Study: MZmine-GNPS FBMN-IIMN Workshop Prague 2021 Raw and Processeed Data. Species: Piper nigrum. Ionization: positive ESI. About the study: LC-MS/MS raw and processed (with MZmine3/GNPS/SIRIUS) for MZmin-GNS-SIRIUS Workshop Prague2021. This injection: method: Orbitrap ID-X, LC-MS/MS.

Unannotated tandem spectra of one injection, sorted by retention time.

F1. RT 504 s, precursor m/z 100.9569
58.0285|116 59.0321|42
59.0602|999 60.0442|128

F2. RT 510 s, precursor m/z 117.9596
58.0649|999 59.0727|643
76.9326|42 94.9432|23
95.0488|20

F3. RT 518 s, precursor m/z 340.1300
78.0465|92 103.0545|50
106.0416|49 115.0548|49
116.0624|59 124.0522|34
129.0703|119 131.0496|284
132.0531|151 135.0445|599
136.0522|423 143.0498|54
144.0576|102 148.0521|87
149.0603|84 150.0645|56
157.0654|168 161.0603|93
162.0646|38 163.0759|41
164.0795|35 165.0918|36
166.0951|58 167.0973|49
172.0525|32 173.0606|999
174.0683|134 177.0919|34
178.0954|58 179.0981|50
186.0683|83 187.0763|221
189.0557|32 191.0714|33
192.0788|55 204.0792|117

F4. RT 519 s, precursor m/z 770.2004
135.0441|331 149.0597|63
191.9868|146 194.9738|55
195.9815|36 207.9818|220
211.9763|29 221.9612|37
225.9927|49 231.0108|104
232.9901|43 237.9927|54
245.9976|42 247.0055|103
248.0135|47 260.0135|37
261.0213|33 265.0158|41
276.0083|556 277.0163|353
279.0318|133 295.0267|274
312.0081|62 322.0285|66
326.0591|37 340.0388|54
352.0388|999 364.0388|86
366.0543|100 382.0499|188
383.0572|67 384.0647|54
396.0652|41 412.0601|181
414.0760|476 517.0940|30

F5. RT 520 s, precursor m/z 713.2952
131.0510|38 133.0667|87
135.0459|999 149.0618|107
151.0775|177 161.0620|192
165.0935|71 173.0624|45
177.0938|177 189.0939|76
199.0784|28 201.0939|40
233.1212|49 293.1223|23
306.1302|34 323.1328|65
337.1485|88

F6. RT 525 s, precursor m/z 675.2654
158.1505|33 297.3549|36
431.1723|53 496.1762|99
497.1820|319 514.1851|177
524.1694|605 528.2000|250
529.2066|115 530.2134|66
553.2114|54 556.1951|999
557.2111|47 569.2022|323
570.2126|78 587.2108|77
597.1994|476 629.2243|810
632.2449|70 675.2753|52

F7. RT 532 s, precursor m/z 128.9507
55.0545|49 55.9346|110
69.0449|999 69.9340|139
70.9420|42 88.9524|55
102.0900|36 105.9549|73

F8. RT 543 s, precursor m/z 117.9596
58.0649|999 59.0727|682
76.9327|44 94.9431|24

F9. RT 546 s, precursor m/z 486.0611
135.0446|727 147.0807|47
148.0523|130 175.0749|49
190.0634|631 202.0633|106
203.0713|195 205.0870|202
215.0717|89 231.9819|66
233.0822|999 233.1064|56
254.2517|43 304.0764|43
336.1012|73 338.1142|48
349.0201|51 377.0133|73
390.0202|76 392.0369|148
395.0245|197

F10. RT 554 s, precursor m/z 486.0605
94.9465|32 135.0436|424
148.0515|70 160.0522|33
175.0751|69 190.0620|755
202.0625|86 203.0700|114
205.0856|177 215.0703|42
233.0809|999 266.9061|34
336.0995|67 349.0138|44
368.0355|43 380.0343|43
390.0179|59 392.0339|120
395.0224|112

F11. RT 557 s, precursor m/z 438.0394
135.0435|93 147.0431|60
148.0514|999 172.0517|160
175.0391|63 185.0594|93
207.9816|407 211.9770|58
221.9611|254 225.9925|893
231.9819|410 239.9717|283
245.9973|62 249.9925|536
259.9771|73 304.0738|435
306.0893|136 316.0729|101
320.0141|131 334.0301|138
336.0090|163 338.0241|156
350.0243|59 350.9957|227
362.0247|902 364.0037|923
366.0193|735 376.0032|148
378.0205|63 380.0361|829
382.0143|138 393.0060|103
394.0153|464 403.0506|93
410.0469|86 412.0263|82

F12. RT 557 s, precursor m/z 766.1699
117.0695|67 135.0437|479
145.0647|41 160.0515|140
175.0751|66 191.9864|181
194.9736|60 195.9814|39
203.0698|167 207.9815|222
221.9616|55 225.9920|42
231.9818|46 245.9972|134
247.0050|99 249.9926|44
265.0157|42 276.0081|413
277.0157|999 295.0264|244
306.0887|57 322.0281|100
332.0119|48 334.0283|172
350.0232|45 352.0385|269
362.0226|508 363.0301|48
364.0389|90 368.0338|53
380.0340|843 394.0055|41
394.0498|176 398.0451|45
410.0447|209 412.0599|648

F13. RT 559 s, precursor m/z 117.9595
58.0649|999 59.0727|678
76.9326|31 95.0488|31

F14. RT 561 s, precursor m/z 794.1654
117.0695|31 135.0438|999
136.0473|61 140.8919|25
145.0997|21 160.0523|24
161.0586|33 173.0589|36
201.0508|42 203.0703|97
218.2739|27 306.0927|38
321.1120|35 362.0231|122
363.0267|180 380.0336|42
381.0365|37 393.0451|49
394.0144|57 395.0159|34
409.0310|32 439.0491|41
589.8427|33

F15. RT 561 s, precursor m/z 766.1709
135.0438|924 136.0475|108
149.0594|83 160.0517|139
161.0583|136 173.0598|70
191.9865|171 203.0699|154
207.9816|192 208.9866|68
232.9889|83 245.9973|124
247.0037|119 251.0003|122
276.0085|360 277.0154|999
278.0192|437 295.0270|195
296.0288|65 323.0321|65
334.0284|131 335.0323|115
351.0294|71 352.0394|183
353.0426|186 362.0231|326
363.0288|647 365.0445|89
380.0342|549 381.0389|718
394.0506|143 395.0539|130
410.0459|90 411.0496|163
412.0606|430 413.0639|480

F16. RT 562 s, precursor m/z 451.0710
89.0599|97 132.0455|60
135.0446|999 142.0927|56
161.0574|54 185.0599|58
193.8213|62 207.9831|71
220.9910|124 231.9808|58
232.9906|220 244.9922|135
251.0018|351 259.0087|66
262.9999|113 363.0329|308
381.0459|120

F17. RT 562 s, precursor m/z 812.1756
117.0694|67 135.0438|999
136.0479|33 145.0646|51
149.0598|31 160.0515|154
161.0597|44 173.0597|55
175.0753|98 191.9866|75
203.0701|332 207.9816|121
221.9616|34 225.9929|36
231.9814|50 235.9771|35
245.9976|81 247.0054|36
276.0083|277 277.0161|537
295.0268|165 306.0887|73
322.0292|44 334.0287|127
352.0391|165 362.0234|634
364.0000|43 364.0396|89
366.0184|51 380.0345|628
392.0346|52 394.0095|69
394.0508|111 408.0298|46
410.0452|215 412.0609|533

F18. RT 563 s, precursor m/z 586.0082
117.0703|730 135.0446|999
145.0655|224 163.0212|51
175.0764|236 190.9300|64
192.9108|71 202.8969|118
220.9066|228 230.8923|212
237.9097|138 248.9022|485
266.9142|114 357.1056|64

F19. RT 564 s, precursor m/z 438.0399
110.9437|69 122.1229|58
135.0441|88 140.9678|56
148.0514|372 149.0547|200
180.9911|65 186.0659|82
207.9815|303 208.9844|224
216.0925|55 221.9612|123
222.9636|103 225.9922|138
226.9947|84 231.9817|229
232.9838|198 276.0708|81
305.0761|232 306.0858|112
307.0927|87 317.0767|71
321.0152|99 335.0330|104
352.0001|71 362.0212|60
363.0263|999 365.0052|427
366.0186|82 367.0209|380
381.0369|174 393.0387|123
394.0099|124 395.0171|254

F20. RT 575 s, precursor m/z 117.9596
58.0648|999 59.0727|668
59.9300|21 76.9326|43
95.0488|27

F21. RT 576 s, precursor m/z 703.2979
132.8801|23 434.4473|23
445.1939|80 495.1699|44
497.1904|155 498.1951|29
515.1980|41 555.1963|283
556.2047|134 557.2122|98
573.2083|74 587.2589|30
629.2375|105 630.2443|129
631.2486|180 633.2579|57
644.2621|28 657.2668|619
658.2730|508 659.2690|122
674.2686|523 685.2984|349
703.3082|999

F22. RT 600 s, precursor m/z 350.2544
65.8902|30 87.0621|228
91.0210|79 105.0727|481
107.0521|101 109.0313|163
115.0935|721 117.0726|48
133.1041|999 135.0832|201
143.0886|371 148.1536|41
156.1205|59 171.1202|329
183.1745|53 197.8862|35
252.1510|45

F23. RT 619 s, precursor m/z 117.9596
58.0649|999 59.0727|661
59.9300|24 76.9326|51
94.9432|34 95.0487|33

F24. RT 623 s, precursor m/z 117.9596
58.0653|999 59.0731|670
59.9304|23 76.9331|48
94.9437|29 95.0494|25

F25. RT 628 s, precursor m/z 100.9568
55.0542|31 58.0285|62
59.0601|999 60.0442|113

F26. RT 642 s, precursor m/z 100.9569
58.0285|52 59.0321|38
59.0601|999 60.0441|132

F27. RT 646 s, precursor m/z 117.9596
58.0649|999 59.0727|653
76.9327|49 94.9431|24
95.0488|26

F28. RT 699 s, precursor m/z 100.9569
58.0290|42 59.0321|29
59.0605|999 60.0445|111

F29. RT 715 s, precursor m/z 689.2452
368.0922|52 455.1717|110
483.1647|76 527.1566|408
528.1621|77 537.1756|83
539.1915|999 540.1937|90
557.2034|134 602.2371|403
615.2068|916 643.2001|183

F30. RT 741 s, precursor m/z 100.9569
58.0287|34 59.0322|38
59.0605|999 60.0445|118
